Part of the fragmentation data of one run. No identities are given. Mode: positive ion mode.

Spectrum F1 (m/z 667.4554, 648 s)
strong (>30%): 667.458
medium (5-30%): 117.097 380.249 389.254 409.269 438.292 447.293 467.309 505.335 525.354 563.375 621.421 648.111 648.444 648.780
weak (<5%): 175.137 186.129 313.203 409.773 438.793 496.332 496.834

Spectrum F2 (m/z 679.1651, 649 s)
strong (>30%): 117.096 175.137 375.239 389.253 402.262 409.271 431.282 433.280 438.292 447.296 460.303 467.311 489.326 491.322 496.331 505.336 549.362 563.378 607.407 621.420 665.446 677.463

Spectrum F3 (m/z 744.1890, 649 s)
strong (>30%): 99.086 115.080 117.096 157.127 175.137 409.270 424.275 438.293 439.281 447.296 467.310 497.325 505.336 563.377 621.417 679.463 709.473 737.503 740.494 740.833 741.170 741.508

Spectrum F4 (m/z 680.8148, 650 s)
strong (>30%): 117.096 175.137 375.240 389.254 409.270 431.281 433.279 438.292 447.295 460.303 489.325 491.321 496.333 505.335 549.362 563.376 607.403 621.420 665.446 677.458 677.710 677.960

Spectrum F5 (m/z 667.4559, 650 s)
strong (>30%): 667.458
medium (5-30%): 117.096 380.250 389.254 409.270 438.292 447.294 467.312 496.333 505.337 525.353 563.380 621.420
weak (<5%): 175.136 351.228 371.244 409.770 438.791 496.835 554.373 554.878 648.114

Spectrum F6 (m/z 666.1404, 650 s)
strong (>30%): 117.096 175.137 186.129 233.178 380.250 389.254 409.271 438.291 438.792 447.295 467.312 467.815 496.333 505.336 525.353 563.378 621.420 662.787 663.119 663.453
medium (5-30%): 157.127 351.227

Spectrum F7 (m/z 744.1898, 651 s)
strong (>30%): 99.086 117.097 157.127 175.137 186.128 233.180 410.262 439.280 447.295 468.303 497.324 505.338 526.347 563.375 621.419 679.461 681.443 737.504 739.488 740.494 740.833 741.171

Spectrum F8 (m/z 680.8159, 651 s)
strong (>30%): 117.096 175.138 233.179 375.238 389.254 402.262 409.269 431.283 433.279 438.291 447.295 460.305 467.313 489.325 491.320 505.337 549.363 563.378 607.405 621.419 665.445 677.709

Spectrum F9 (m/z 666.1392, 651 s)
strong (>30%): 117.096 175.137 380.250 389.254 409.270 409.772 438.292 438.793 447.295 467.312 496.332 505.337 525.354 563.376 621.420
medium (5-30%): 313.202 351.227 554.373 622.422 662.783 663.120 663.451

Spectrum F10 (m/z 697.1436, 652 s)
strong (>30%): 697.144
medium (5-30%): 117.097 505.337
weak (<5%): 99.086 175.138 389.254 409.268 419.265 424.272 438.292 447.295 453.297 467.312 477.307 482.315 511.340 563.378 621.422 651.430 679.460 693.717 693.959

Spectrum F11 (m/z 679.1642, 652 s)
strong (>30%): 117.096 375.238 380.248 389.254 402.263 409.273 431.282 433.278 438.289 447.294 460.304 467.311 489.324 491.321 496.332 505.337 549.364 563.379 607.404 621.420 665.447 677.459

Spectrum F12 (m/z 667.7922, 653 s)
strong (>30%): 667.792
medium (5-30%): 117.096 380.249 389.254 409.270 438.291 447.295 467.311 496.333 505.335 563.378 621.419
weak (<5%): 175.137 186.129 313.202 351.228 371.243 409.772 438.792 467.814 496.835 525.356

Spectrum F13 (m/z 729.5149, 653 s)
strong (>30%): 99.086 117.096 157.126 175.137 186.129 233.178 389.253 409.271 417.268 446.288 447.293 463.289 467.314 475.306 504.330 505.337 563.376 621.419 679.464 695.458 726.157 726.488

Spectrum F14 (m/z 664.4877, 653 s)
strong (>30%): 117.096 175.138 331.212 380.249 389.253 409.270 438.291 447.295 467.311 467.814 496.333 505.336 525.353 563.377 621.421
medium (5-30%): 233.178 313.202 351.230 371.243 438.792 496.836 622.422

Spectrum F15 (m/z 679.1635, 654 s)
strong (>30%): 117.096 175.138 375.237 389.253 402.262 409.268 431.281 433.280 438.291 447.294 460.303 467.311 489.324 491.320 505.336 518.345 549.364 563.376 607.405 621.422 665.446 677.454

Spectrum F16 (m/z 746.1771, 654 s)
strong (>30%): 746.176
medium (5-30%): 117.096 175.136 381.239 389.255 409.268 410.258 438.291 439.280 447.295 467.310 468.303 497.325 505.334 526.343 555.366 563.378 621.422 679.463 737.506 739.485
weak (<5%): 496.330

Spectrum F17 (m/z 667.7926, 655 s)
strong (>30%): 667.792
medium (5-30%): 389.253 409.270 438.291 447.295 467.312 496.333 505.336 563.379 621.420
weak (<5%): 117.096 175.137 313.201 351.228 380.249 409.772 438.791 467.814 496.836 525.352 554.374 622.424

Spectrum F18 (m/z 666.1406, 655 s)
strong (>30%): 117.096 175.137 186.128 313.203 351.229 380.249 389.254 409.270 438.290 438.793 447.294 467.312 467.812 496.331 505.336 525.352 563.378 621.421 622.422
medium (5-30%): 331.212 496.835 554.375

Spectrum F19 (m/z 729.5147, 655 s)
strong (>30%): 99.086 117.096 157.126 175.138 233.179 389.253 405.248 409.269 417.268 446.290 447.296 463.292 475.309 504.329 505.336 563.378 579.373 621.421 637.416 679.462 695.455 726.492

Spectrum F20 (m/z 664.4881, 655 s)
strong (>30%): 117.096 175.138 380.249 389.254 409.269 438.291 438.793 447.294 467.312 467.814 496.334 505.336 525.354 563.378 621.420
medium (5-30%): 233.179 313.201 331.212 351.228 409.772 554.374 622.424

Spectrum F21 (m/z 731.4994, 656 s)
strong (>30%): 731.501
medium (5-30%): 117.096 175.137 389.254 417.267 438.291 446.288 447.296 475.309 504.328 505.334 533.349 563.377 679.462
weak (<5%): 380.249 388.246 405.250 409.272 467.311 496.330 621.421 695.456

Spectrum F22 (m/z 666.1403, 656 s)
strong (>30%): 117.096 175.137 371.244 380.249 389.254 409.270 438.291 438.792 447.295 467.312 467.814 496.332 505.337 525.355 563.377 621.419 622.424
medium (5-30%): 313.202 409.772 448.299 496.834 564.380

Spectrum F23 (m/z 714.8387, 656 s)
strong (>30%): 117.095 175.137 233.180 389.252 409.270 419.263 424.275 438.291 447.296 453.296 477.306 482.317 505.337 511.337 535.349 563.376 621.421 651.433 667.789 679.463 709.475 711.816

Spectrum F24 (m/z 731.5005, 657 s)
strong (>30%): 731.501
medium (5-30%): 117.096 175.137 417.269 438.292 446.288 447.294 467.312 475.307 496.332 504.332 505.335 533.349 563.378 621.419 679.462
weak (<5%): 157.127 388.246 389.252 405.248 463.288 695.456

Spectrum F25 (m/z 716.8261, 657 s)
strong (>30%): 716.826
medium (5-30%): 117.097 389.254 409.271 419.264 424.273 438.292 447.296 453.295 467.313 482.316 496.332 505.337 511.336 563.379 621.418 679.464 709.471 713.984 714.234 714.485
weak (<5%): 395.253

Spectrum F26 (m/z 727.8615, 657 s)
strong (>30%): 117.096 175.137 388.248 389.252 405.248 409.271 417.269 438.288 446.288 447.294 463.290 467.313 475.309 504.330 505.333 533.350 563.377 621.419 679.461 695.458 725.241 725.487

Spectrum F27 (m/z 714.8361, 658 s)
strong (>30%): 117.096 157.127 175.136 389.253 395.254 409.269 419.265 424.273 438.290 447.294 453.295 467.310 477.304 482.317 496.333 505.336 511.337 563.377 621.419 651.429 679.462 709.470

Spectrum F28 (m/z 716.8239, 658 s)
strong (>30%): 716.824
medium (5-30%): 117.096 389.254 395.254 409.270 419.263 424.275 438.291 447.294 453.294 467.312 482.316 505.336 511.338 563.376 621.419 679.460 709.471 714.235 714.486
weak (<5%): 380.249 496.333

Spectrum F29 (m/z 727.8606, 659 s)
strong (>30%): 99.086 117.096 175.136 389.251 405.248 409.270 417.266 438.288 446.287 447.293 467.307 475.306 504.331 505.333 563.377 621.418 637.413 679.458 724.991 725.241 725.493 725.822

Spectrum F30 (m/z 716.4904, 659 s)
strong (>30%): 716.490
medium (5-30%): 679.461
weak (<5%): 117.096 175.137 389.253 395.254 409.269 419.264 424.275 438.290 447.295 453.296 467.311 482.316 496.332 505.335 511.338 540.358 563.379 621.420 651.433 709.471

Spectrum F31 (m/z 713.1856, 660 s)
strong (>30%): 117.096 175.138 361.222 389.252 395.253 409.271 419.264 424.275 438.290 447.295 453.296 467.310 477.307 482.317 496.332 505.336 511.337 563.377 621.418 651.429 679.461 709.469

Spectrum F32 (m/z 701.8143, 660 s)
strong (>30%): 701.816
medium (5-30%): 117.097 431.283 438.289 447.293 467.314 489.325 505.336 563.377 679.460
weak (<5%): 175.137 380.250 402.261 409.271 433.281 460.304 491.324 621.419 665.443 698.973 699.227 699.474

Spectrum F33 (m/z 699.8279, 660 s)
strong (>30%): 117.095 175.138 186.128 380.250 389.255 409.271 431.283 433.279 438.291 447.296 460.302 489.322 491.324 505.335 518.346 563.374 607.404 621.421 665.441 679.461 696.807 697.143

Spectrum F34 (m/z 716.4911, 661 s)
strong (>30%): 716.491
weak (<5%): 117.095 389.253 395.254 409.269 419.263 424.274 438.288 447.294 453.296 467.311 477.305 482.317 505.334 511.337 540.358 563.376 621.420 651.430 679.459 709.472 714.236

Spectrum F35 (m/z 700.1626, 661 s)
strong (>30%): 117.096 157.126 175.137 375.240 380.251 389.253 402.261 409.273 431.282 433.279 447.294 460.305 467.310 489.325 496.334 505.336 549.362 563.377 607.402 621.417 665.446 679.465

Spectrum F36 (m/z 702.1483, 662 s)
strong (>30%): 702.150
medium (5-30%): 117.096 175.138 375.238 380.252 389.252 402.264 409.272 431.280 433.281 438.291 447.295 460.303 467.313 489.324 496.329 505.336 518.348 621.420 679.458
weak (<5%): 491.322 665.448

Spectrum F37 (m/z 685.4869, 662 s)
strong (>30%): 682.134 682.467 682.801
medium (5-30%): 117.096 175.138 389.254 409.270 438.289 447.295 467.313 505.338 563.378 621.418 667.458 667.793 668.130 679.462 681.956 682.207 682.706 683.135 683.468

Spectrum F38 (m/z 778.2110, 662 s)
strong (>30%): 87.051 99.085 117.096 157.127 175.138 233.178 377.217 409.270 438.291 505.336 519.336 548.358 563.376 621.416 679.457 737.503 774.529 774.859 775.194
medium (5-30%): 115.080 432.272 491.319

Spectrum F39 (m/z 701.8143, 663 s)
strong (>30%): 701.815
medium (5-30%): 117.096 447.294
weak (<5%): 175.137 375.238 389.252 402.262 409.269 431.282 433.277 438.291 460.305 467.312 489.324 491.319 505.335 518.345 563.375 607.401 621.420 665.447 679.460

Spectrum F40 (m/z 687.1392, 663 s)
strong (>30%): 687.138
medium (5-30%): 117.096 175.137 380.248 389.254 409.268 438.292 447.297 467.312 496.331 505.335 525.354 563.377 621.422 667.457 667.790 668.127 679.460
weak (<5%): 157.108 313.204 438.795 467.811

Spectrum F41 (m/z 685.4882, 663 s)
strong (>30%): 389.253 447.296 505.336 667.460 679.461 682.133 682.465 682.802
medium (5-30%): 117.095 175.137 233.179 380.250 409.270 438.293 467.311 496.331 525.355 563.375 621.418 667.791 682.204 683.137

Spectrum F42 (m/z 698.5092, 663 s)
strong (>30%): 117.096 175.138 389.253 402.261 409.270 431.282 433.279 438.289 447.296 460.304 467.310 489.326 491.320 496.332 505.336 518.344 563.380 621.422 665.447 679.462 696.715 696.965

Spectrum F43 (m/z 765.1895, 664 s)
strong (>30%): 765.189
medium (5-30%): 117.096
weak (<5%): 99.085 157.127 175.137 410.262 424.276 438.294 439.283 446.291 447.293 460.300 468.301 496.329 497.322 505.333 526.346 540.359 563.380 621.414 679.462 737.505

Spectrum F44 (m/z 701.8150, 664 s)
strong (>30%): 701.815
medium (5-30%): 447.294
weak (<5%): 117.096 375.238 389.252 402.263 409.269 431.282 433.280 438.291 460.304 467.312 489.322 491.321 496.332 505.337 518.343 563.377 607.403 621.419 665.446 679.462

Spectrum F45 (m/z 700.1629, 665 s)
strong (>30%): 117.096 175.137 375.238 380.248 389.253 402.261 409.270 431.282 433.279 438.290 447.294 460.305 489.325 491.321 505.336 549.362 563.378 607.403 621.418 665.446 679.460 696.966

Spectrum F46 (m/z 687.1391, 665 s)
strong (>30%): 687.140
medium (5-30%): 117.096 380.249 389.253 409.270 438.290 447.294 467.312 496.332 505.338 563.378 621.420 679.461
weak (<5%): 175.137 186.129 409.771 438.792 496.836 525.354 667.459 667.794 680.464

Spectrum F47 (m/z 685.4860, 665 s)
strong (>30%): 117.096 175.138 186.128 233.180 380.249 389.255 409.270 409.773 438.292 438.792 447.294 467.312 496.331 496.833 505.336 525.352 563.378 621.420 679.463 682.131 682.465 682.799

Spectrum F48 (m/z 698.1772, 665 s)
strong (>30%): 117.096 175.137 389.254 402.262 409.270 431.283 433.277 438.292 447.296 460.305 467.311 489.323 491.321 496.333 505.334 518.345 563.376 607.402 621.418 665.446 679.460 696.464

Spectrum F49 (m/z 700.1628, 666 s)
strong (>30%): 117.096 175.138 375.240 389.254 431.283 433.280 438.293 447.296 460.305 467.311 489.323 491.320 496.333 505.337 549.364 563.378 607.405 621.421 665.445 679.461 696.714 696.961

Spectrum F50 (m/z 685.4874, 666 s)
strong (>30%): 117.096 175.138 186.129 233.179 331.213 380.249 389.253 409.269 409.770 438.290 438.794 447.295 467.312 467.814 496.331 505.336 525.352 563.377 621.420 679.461 680.464 682.463

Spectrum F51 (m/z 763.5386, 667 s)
strong (>30%): 99.085 115.080 117.096 157.128 175.137 233.179 410.260 438.291 439.281 447.294 449.273 467.310 468.302 496.332 505.333 563.378 621.420 623.401 679.464 681.444 737.506 760.182

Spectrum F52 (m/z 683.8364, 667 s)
strong (>30%): 117.096 175.138 186.129 233.179 380.250 389.253 409.270 409.772 438.291 438.793 447.295 467.312 467.814 496.332 496.833 505.337 525.355 554.376 563.378 621.419 679.462 680.465

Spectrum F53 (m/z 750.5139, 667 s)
strong (>30%): 750.513
medium (5-30%): 117.096 505.336 533.350
weak (<5%): 99.086 157.126 175.138 405.248 409.270 417.269 438.290 446.287 447.298 467.308 475.306 504.330 504.827 562.369 563.376 621.418 679.460 737.504

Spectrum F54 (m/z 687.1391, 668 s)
strong (>30%): 687.139
medium (5-30%): 117.096 380.249 389.253 409.270 438.290 447.295 467.311 496.332 505.335 563.378 621.419 679.460
weak (<5%): 175.137 351.228 409.772 438.792 467.814 496.834 525.352 554.373 680.464

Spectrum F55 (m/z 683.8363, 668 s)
strong (>30%): 117.096 175.138 186.129 371.244 380.249 389.254 409.269 409.771 438.291 438.793 447.294 467.311 467.811 496.333 496.834 505.336 525.354 554.374 563.378 621.419 679.461 680.466

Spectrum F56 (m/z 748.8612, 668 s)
strong (>30%): 115.080 117.096 157.125 175.137 186.129 389.252 409.272 417.265 438.287 446.287 447.296 467.311 475.308 504.332 505.335 563.379 621.422 637.414 679.458 695.453 737.502 745.846

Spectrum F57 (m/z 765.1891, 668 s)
strong (>30%): 765.189
medium (5-30%): 117.097 468.300 679.460
weak (<5%): 389.251 409.270 410.261 438.290 438.793 439.281 447.292 467.308 496.331 497.323 505.338 526.345 555.364 563.377 584.389 613.410 621.420 737.507

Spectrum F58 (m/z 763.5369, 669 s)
strong (>30%): 117.096 157.127 175.138 233.178 352.219 409.267 410.261 438.292 439.278 447.296 468.303 497.323 505.339 526.346 555.367 563.374 584.384 621.418 679.460 737.500 739.481 760.179

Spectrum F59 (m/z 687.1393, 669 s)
strong (>30%): 687.139
medium (5-30%): 389.254 409.270 438.290 447.294 467.311 496.332 505.336 563.378 621.420 679.461
weak (<5%): 117.096 175.137 380.250 409.771 438.794 467.813 496.835 525.353 554.373 680.463 685.456

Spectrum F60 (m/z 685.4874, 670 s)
strong (>30%): 117.096 175.137 186.128 233.178 313.201 380.249 389.253 409.270 438.291 438.793 447.295 467.311 467.813 496.332 496.835 505.336 525.353 554.374 563.378 621.420 679.461 680.464

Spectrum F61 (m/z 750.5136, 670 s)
strong (>30%): 750.513
medium (5-30%): 117.096 446.289 447.294
weak (<5%): 175.138 388.247 389.251 405.248 409.272 417.265 438.290 467.313 475.310 504.331 505.334 562.372 563.376 621.419 637.413 679.456 695.454 737.503

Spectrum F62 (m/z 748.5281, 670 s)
strong (>30%): 99.085 115.080 117.097 157.126 175.137 388.246 389.253 405.250 409.269 417.268 446.287 447.295 463.291 467.312 475.309 505.335 533.349 563.378 621.419 637.413 679.462 737.504

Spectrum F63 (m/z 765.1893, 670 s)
strong (>30%): 765.188
medium (5-30%): 117.097 468.300
weak (<5%): 157.128 175.138 389.252 409.268 410.263 438.290 439.283 447.294 467.310 496.330 497.323 505.337 526.342 555.364 563.378 621.419 679.460 737.508 739.488

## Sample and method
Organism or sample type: Mus musculus
Mass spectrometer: impact
Sample: treatment: Trypanosoma cruzi infection (CL+Luc); latitude and longitude as deposited: 32.84 N, 117.26 W; material: feces; time: day 0 post-infection; extract: 50% methanol; health: Chagas disease (infected); infection phase: pre; method: LC-MS C18 positive ESI, maXis Impact
Tags: Chagas, fecal, Trypanosoma cruzi
